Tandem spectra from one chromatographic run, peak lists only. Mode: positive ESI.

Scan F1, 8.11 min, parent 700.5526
mz: [92.9527,225.2560,226.9564,227.2228,273.1909,294.0489,300.2965,319.0033,353.2440,365.1823,380.8842,383.2148,430.9153,432.8994,442.1077,460.2896,485.5464,498.8950,499.2767,500.9502,524.7327,566.8508,566.8982,567.2347,634.8802,635.2363,635.4019,655.4800,676.4966,680.6546,687.6668,689.7299,697.5873,698.6390,698.9818,700.5607]
intensity: [12,10,33,13,13,12,14,13,11,16,13,17,100,12,14,15,10,33,13,12,14,18,12,24,13,10,17,13,14,13,11,19,12,13,20,33]

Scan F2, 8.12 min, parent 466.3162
mz: [246.7600,331.2361,332.2729,353.2370,397.2881,399.2550,400.2618,444.4539,447.0465,460.6992,462.6792,463.7715,464.3117,464.3589,466.3167]
intensity: [6,4,3,4,2,4,3,3,3,4,2,4,3,3,100]

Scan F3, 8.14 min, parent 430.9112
mz: [226.9543,227.0846,246.2663,294.9433,323.2579,362.9188,365.2397,395.3514,397.3365,413.3720,417.2129,428.3230,429.2462,429.3168]
intensity: [100,9,28,22,34,25,20,19,10,18,19,16,24,42]

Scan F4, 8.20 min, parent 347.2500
mz: [199.1661,276.9341,285.1921,301.2010,305.2454,307.6808,325.0464]
intensity: [42,100,65,91,58,40,53]

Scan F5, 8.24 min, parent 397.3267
mz: [175.0076,187.1488,199.0846,236.1348,288.3399,293.1452,298.8188,320.8545,341.2431,354.1799,354.7982,367.2696,367.9336,394.0984,395.1342,397.3277]
intensity: [4,5,3,6,6,5,3,6,4,3,5,5,1,4,3,100]

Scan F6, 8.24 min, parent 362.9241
mz: [90.9830,127.0764,149.0193,156.9627,158.9624,195.1197,226.2159,226.8779,226.9485,249.1452,250.9926,251.1219,254.0541,303.2319,306.3173,361.1923]
intensity: [30,27,27,8,55,11,32,29,100,31,24,22,27,38,4,26]

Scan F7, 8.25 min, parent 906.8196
mz: [158.9615,226.9565,227.9524,265.9628,296.1893,313.2073,338.8978,342.8701,362.9343,375.2922,430.9252,479.2256,498.9033,543.8421,566.8889,631.3499,632.3204,633.4069,634.8799,635.1612,635.8436,636.8726,636.9783,702.6060,702.8704,770.8593,771.8545,838.8431,840.4982,864.3393,873.6031,877.5607,903.5207,903.5626,904.0652,905.2803]
intensity: [70,100,29,45,31,21,30,26,27,39,70,35,43,31,21,21,37,24,48,32,31,29,30,30,50,90,42,26,29,25,24,24,33,26,26,37]

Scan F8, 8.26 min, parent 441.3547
mz: [77.0677,112.0683,135.0019,151.9639,250.2462,260.8908,266.2586,271.2440,284.9908,329.2476,338.6528,395.4552,434.3298,438.1625,438.8043,438.8794,439.2380,439.3423,441.3548]
intensity: [5,1,9,4,7,4,4,8,6,6,10,8,5,7,10,7,3,9,100]

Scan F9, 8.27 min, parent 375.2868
mz: [171.9800,306.8996,308.8797,361.3327,373.2558,375.2863]
intensity: [23,26,10,20,22,100]

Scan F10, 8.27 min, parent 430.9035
mz: [138.9875,158.9751,226.9503,250.8889,294.9373,296.0218,352.3137,360.2061,362.1314,362.9234,363.2874,363.6555,365.0345,379.2550,388.3162,389.1638,391.3144,427.2414,429.2874,429.3199]
intensity: [35,39,100,50,30,14,44,32,43,36,34,22,14,36,30,48,16,40,56,35]

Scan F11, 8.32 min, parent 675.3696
mz: [78.9148,200.8576,226.9547,232.2029,239.0798,239.1106,240.9947,265.0980,291.2603,354.8430,375.2805,401.8962,406.9433,419.2849,430.9222,444.8780,463.3261,472.9002,551.4008,555.4265,556.4122,557.4254,571.4111,595.4159,595.4706,596.4886,606.7350,607.9858,608.7811,609.7734,638.4203,640.4284,641.9151,672.9293,673.4806,675.3715]
intensity: [9,9,12,8,10,11,9,12,9,8,9,8,11,9,11,10,8,12,10,27,9,13,7,9,8,12,10,8,8,8,9,9,11,9,8,100]

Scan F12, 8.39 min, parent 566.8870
mz: [90.9754,108.0439,158.9638,184.8878,216.8673,226.9540,226.9859,240.0411,282.3357,294.9234,362.9236,363.2606,363.9323,364.9278,369.1640,382.7628,393.3166,429.2220,430.9204,451.8149,496.5856,523.1703,530.3510,532.4753,543.2994,548.5215,563.4398,564.3196,564.3803,564.4528]
intensity: [21,17,17,10,9,58,5,12,20,19,20,6,13,19,5,20,22,15,100,7,2,12,20,13,21,24,16,14,24,21]

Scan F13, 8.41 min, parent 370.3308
mz: [98.0542,121.9226,132.1020,145.0665,201.1656,257.8212,308.9464,310.2721,328.2734,329.2471,329.2875,359.6551,368.4225,370.3329]
intensity: [23,8,26,24,29,24,18,24,27,46,25,17,100,38]

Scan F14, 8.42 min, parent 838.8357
mz: [158.9666,225.1160,226.9562,249.0168,311.1998,329.2514,362.9274,413.2598,430.2128,430.9196,448.3068,465.2242,468.4693,472.2894,498.8864,566.9038,634.8563,634.8914,669.1980,671.2023,675.9597,679.4725,684.8787,702.8524,703.4648,761.8086,770.8414,792.6517,835.5620,835.6115,835.9993,836.0453,836.5461,836.5848,836.6409,836.7936]
intensity: [38,37,59,23,44,100,24,31,31,46,47,37,29,43,38,81,30,32,37,18,32,51,36,32,30,40,32,31,20,33,33,41,42,16,42,23]

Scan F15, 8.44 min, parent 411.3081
mz: [233.1475,258.2720,277.1763,300.2039,331.2261,337.2297,345.2221,351.1567,372.1647,409.2680,411.3072]
intensity: [15,17,15,14,6,15,13,10,16,12,100]

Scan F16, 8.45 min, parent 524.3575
mz: [135.1199,184.8907,187.0893,289.8395,306.8928,320.8621,321.1296,388.8695,476.3595,491.3799,509.3967,516.9603,521.4153,521.8245,522.3566,524.3590]
intensity: [12,9,12,9,8,8,7,11,4,4,6,5,10,6,8,100]

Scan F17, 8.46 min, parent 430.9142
mz: [159.9694,172.1890,226.9493,227.2262,227.2682,227.9528,247.0734,252.8758,295.9432,362.9178,387.1250,393.3132,428.2089,428.3324,428.3901,429.3031,429.3226]
intensity: [16,11,100,8,13,12,17,20,3,15,11,13,9,13,9,9,10]

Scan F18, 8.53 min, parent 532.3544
mz: [123.1189,175.1159,176.0072,225.0295,226.9490,232.1367,294.9307,347.1664,379.2049,380.7878,381.3084,396.0098,406.2579,430.9066,480.3556,504.4139,507.9962,527.5322,529.2753,529.3485,529.5070,529.7928,529.8936,530.3655,530.4389,532.3576]
intensity: [5,5,3,7,6,7,7,4,6,7,4,7,7,5,6,9,6,4,8,10,6,4,10,6,4,100]

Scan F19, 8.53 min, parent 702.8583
mz: [81.9313,158.9622,185.9585,226.9506,227.9649,246.1483,264.1164,269.1374,284.9204,299.2117,301.1980,335.3829,362.9279,394.4666,430.9167,431.9178,498.9102,499.8960,500.9156,541.0803,566.8692,566.8894,566.9067,574.8406,591.5470,635.8998,660.7606,672.4301,672.9515,677.4301,684.5194,686.9481,699.0929,699.4507,700.5039,700.6616]
intensity: [24,72,26,78,26,29,40,30,19,19,24,22,60,22,100,47,54,28,28,24,19,23,52,19,21,19,40,21,24,31,21,24,25,21,31,26]

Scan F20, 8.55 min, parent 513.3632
mz: [115.1089,133.0870,175.9543,185.1345,214.1496,226.9561,235.1207,243.1781,243.9454,296.2991,301.2322,336.8056,346.2025,369.2560,387.2585,422.2493,427.2906,442.3341,445.3202,447.8977,453.7802,475.4343,489.3213,501.3472,510.3448,510.8454,511.3455,511.3982,511.8383]
intensity: [14,12,14,15,22,11,11,22,16,12,18,11,10,31,10,10,12,12,12,12,11,10,16,12,98,100,41,18,16]

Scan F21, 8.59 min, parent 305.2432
mz: [121.0932,127.0384,127.9801,134.9972,149.9124,303.1698]
intensity: [100,76,61,84,25,86]

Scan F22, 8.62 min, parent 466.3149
mz: [144.0994,178.9393,226.9649,228.9511,261.7150,393.3086,395.2885,423.2147,443.2551,449.3560,463.1164,463.1550,463.3435,464.3250,464.7197,466.3157]
intensity: [40,22,46,32,11,23,22,23,34,11,5,36,34,28,41,100]

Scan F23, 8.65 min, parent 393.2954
mz: [149.0223,150.0268,159.1144,167.0327,174.2265,312.0671,346.0060,390.3027,391.1131,393.2918]
intensity: [21,15,20,13,18,15,4,10,12,100]

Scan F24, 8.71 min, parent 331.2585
mz: [204.1006,206.8594,263.1276,289.1690,291.1489,293.2582,297.3658,308.2820,328.2518,329.3308,331.2609]
intensity: [11,17,15,20,17,22,11,9,10,23,100]

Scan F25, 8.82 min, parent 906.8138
mz: [158.9619,216.9292,217.0347,218.8593,226.9531,227.9648,364.9473,400.9162,430.8971,430.9233,433.8781,444.2034,472.8908,498.9003,504.8520,566.8795,567.8853,634.8816,635.8852,702.8591,703.8475,708.7878,770.4077,770.6729,770.8528,771.4135,772.8514,808.8489,834.3313,838.8664,839.8074,874.6108,891.5969,903.7256,904.5634,905.0483]
intensity: [49,27,34,30,100,22,21,19,23,40,23,23,20,44,23,35,21,65,20,57,20,19,18,24,63,19,27,32,26,25,26,31,23,23,22,18]

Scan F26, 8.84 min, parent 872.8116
mz: [135.0598,158.9666,192.8249,192.9437,217.1022,226.9507,227.9588,295.9398,371.2132,408.9943,419.3307,430.9492,475.3480,492.1479,493.2700,498.8973,540.8674,604.8700,607.3885,608.3994,610.9007,634.8664,657.3424,660.8271,702.8557,704.8986,742.9910,757.0424,757.4861,774.8556,813.3155,838.5678,839.8239,843.5721,847.8320,869.6677]
intensity: [37,76,49,33,41,100,57,44,45,37,35,33,45,38,29,43,37,35,31,40,32,32,53,45,75,29,32,42,35,44,44,42,40,49,55,36]

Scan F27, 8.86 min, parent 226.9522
mz: [90.9755,158.9653,173.1252,207.0627,211.1610]
intensity: [29,100,22,29,13]

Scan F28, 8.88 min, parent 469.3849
mz: [97.0634,200.9573,268.9609,280.0065,286.8956,313.1901,314.1806,325.7719,346.6843,366.6524,400.8203,414.8107,423.2849,431.3858,433.4385,437.4463,439.3131,462.4919,466.3392,466.3693,466.5369,467.2078,467.3411,469.3854]
intensity: [14,15,12,4,11,9,11,16,6,14,13,11,15,10,16,12,13,13,6,8,12,8,13,100]

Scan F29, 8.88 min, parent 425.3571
mz: [211.2535,277.7332,286.9901,288.0801,309.1701,327.0196,351.1678,357.1267,385.1850,392.1771,418.9026,423.1948,423.2357,425.3589]
intensity: [18,21,12,3,12,15,16,10,19,12,12,19,20,100]

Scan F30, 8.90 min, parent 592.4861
mz: [162.9432,184.8897,230.9190,283.2562,310.3154,361.1510,368.3310,376.1566,386.1815,388.9359,400.4577,402.8389,403.2984,409.1510,419.3425,455.3375,456.3318,458.8266,459.8077,488.8327,509.2750,524.8199,525.8188,589.4061,589.8873,590.3756,590.4485,590.7303,590.8448,590.8971,592.4857]
intensity: [15,15,10,15,9,13,7,6,13,8,8,9,7,16,15,7,14,13,7,11,11,9,10,11,9,12,9,15,8,14,100]

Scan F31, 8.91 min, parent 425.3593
mz: [209.1096,287.0135,319.3165,350.0944,358.8927,359.2849,360.3080,385.2434,403.3424,423.2397,425.3641]
intensity: [82,61,56,59,52,84,85,89,61,64,100]

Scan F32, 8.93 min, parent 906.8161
mz: [158.9661,226.9498,270.9883,291.8622,294.9329,295.1286,313.3132,360.8409,362.9276,430.8978,491.2603,498.9106,499.9222,500.9100,566.8792,567.5386,567.8896,634.8871,635.8691,636.5267,639.2864,676.6940,702.8615,702.9152,710.9241,726.0427,770.8701,771.8725,777.6441,816.5475,837.6451,838.8562,872.8569,873.6685,892.9159,904.5985]
intensity: [21,100,18,15,14,16,17,17,27,14,12,15,22,15,25,16,14,41,12,19,13,20,33,13,16,17,29,14,12,13,12,12,14,16,17,13]

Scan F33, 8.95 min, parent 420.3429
mz: [204.2399,213.9727,216.9291,226.9504,243.9424,253.1512,263.1469,281.8881,293.8617,294.9374,305.2910,317.9596,324.1754,349.7707,350.1802,352.1606,352.9005,353.1586,368.1976,378.2911,379.2900,381.6542,399.4191,412.0589,413.9680,414.9445,418.1861,418.2186,420.3462]
intensity: [2,2,5,3,3,3,2,2,3,2,2,2,2,3,2,3,2,2,2,2,2,2,2,3,2,2,4,3,100]

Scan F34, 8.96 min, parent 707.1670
mz: [158.9684,158.9747,205.0970,208.1352,226.9533,227.9527,229.9826,234.1270,243.9362,296.8991,307.1822,337.0652,362.9197,363.9251,371.1594,400.8045,430.9147,431.9069,432.8983,434.8569,437.1925,437.8669,498.9307,527.9572,571.3384,641.4777,641.9819,669.4810,673.5038,687.4852,690.1858,690.9860,703.9634,704.4071,705.3000,707.1694]
intensity: [19,27,21,29,21,18,17,21,19,20,19,16,22,16,21,18,44,27,24,21,18,18,21,17,16,18,21,28,20,19,18,22,21,23,17,100]

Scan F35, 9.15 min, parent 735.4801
mz: [158.9664,164.9174,178.9768,226.9530,227.9526,246.1418,253.3157,311.2101,361.2191,362.9202,369.9026,430.9089,431.9190,556.8784,566.8824,568.8053,611.4168,633.8632,634.0536,659.4612,666.5486,689.4483,697.4615,710.8127,711.4655,731.5230,732.9556,733.0176,733.2358,733.4514,733.5161,733.8018]
intensity: [30,37,29,100,34,35,28,33,30,34,31,58,33,34,32,33,30,47,43,30,27,48,38,29,77,46,35,44,55,31,60,31]

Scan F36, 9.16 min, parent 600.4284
mz: [115.1111,158.9639,159.1447,184.8763,214.1590,226.9413,228.1330,243.1756,244.1755,272.1935,289.2229,294.9372,301.2243,332.2227,369.2522,381.1954,387.2304,387.2696,429.2739,446.3197,463.1939,465.2125,487.3070,488.3357,498.8904,545.3567,545.4078,561.4152,576.0336,576.3776,580.3839,581.4056,597.5544,598.3928,598.5168,598.8967]
intensity: [38,33,40,37,68,32,39,40,53,48,34,38,100,35,37,33,39,32,69,34,36,37,33,33,35,39,35,32,44,46,32,39,36,39,38,39]

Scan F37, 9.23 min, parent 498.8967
mz: [104.9366,140.9229,146.9252,158.9664,171.0155,198.9583,209.7979,216.9289,225.8600,226.8751,226.9512,227.0640,232.0606,269.7545,277.1661,286.1004,289.2635,294.9374,295.9463,303.1835,330.8275,346.2321,362.9202,363.9307,364.9259,389.3520,416.2263,430.3568,430.9089,456.3445,466.3346,496.3407,497.2646,497.3292]
intensity: [7,8,8,5,11,7,7,7,1,8,100,3,1,5,7,6,7,7,5,5,9,6,17,6,6,4,8,4,5,5,7,21,5,8]

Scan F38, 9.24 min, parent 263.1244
mz: [180.9873,211.8381,223.1909,261.0201,261.1309,263.1223]
intensity: [25,14,16,11,21,100]

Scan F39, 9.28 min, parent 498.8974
mz: [79.0564,135.0574,158.9779,168.1182,183.1950,187.0810,226.2161,226.9538,226.9921,227.9579,228.0248,294.9299,299.8901,311.0802,320.8690,330.1691,352.1082,362.9241,363.9212,384.9037,388.8771,390.8577,428.9049,430.9178,435.8741,438.3791,455.3121,457.3358,459.3512,466.3167,494.2913,496.3349,496.3953,496.8211,497.2914,497.3846]
intensity: [7,12,21,16,9,11,7,100,12,23,4,14,11,8,6,9,11,31,7,7,12,12,9,25,7,6,8,6,9,14,11,15,14,25,11,8]

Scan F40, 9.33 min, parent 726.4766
mz: [200.9481,203.9102,226.9558,250.8891,252.8696,258.9666,291.1625,338.1222,359.9647,385.3063,454.1793,641.4427,654.4168,657.1308,678.4303,678.7932,679.5453,687.4595,692.3997,694.8265,702.1590,706.5061,706.7653,707.4481,709.9913,722.9686,723.3646,724.4066,724.4534,724.5052]
intensity: [65,66,100,65,50,81,65,47,59,76,50,60,56,57,53,65,57,53,74,47,75,53,51,75,59,59,62,63,88,66]

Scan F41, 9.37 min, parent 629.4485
mz: [157.1127,158.9667,173.1513,185.1290,214.1507,215.1419,232.1853,243.1754,271.0280,272.1891,273.6984,289.2300,290.2362,331.2010,341.3542,347.2852,419.3146,423.2157,427.3118,429.3136,430.9167,487.3283,495.3544,583.0681,585.0353,585.3578,598.3777,599.3956,603.7108,617.7925,617.8964,619.9314,625.7229,626.3910,626.7090,627.1077]
intensity: [45,49,53,82,66,41,44,59,42,60,46,53,68,42,42,53,47,45,45,46,47,100,63,42,62,42,46,49,57,58,45,52,92,48,57,51]

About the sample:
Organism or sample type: Homo sapiens
Instrument: maXis
Preparation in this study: Skin swabs extracted in 50% ethanol, analysed by LC-MS/MS on a Bruker maXis qTOF.
Sample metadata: material: facial skin swab; time: day 1
Study: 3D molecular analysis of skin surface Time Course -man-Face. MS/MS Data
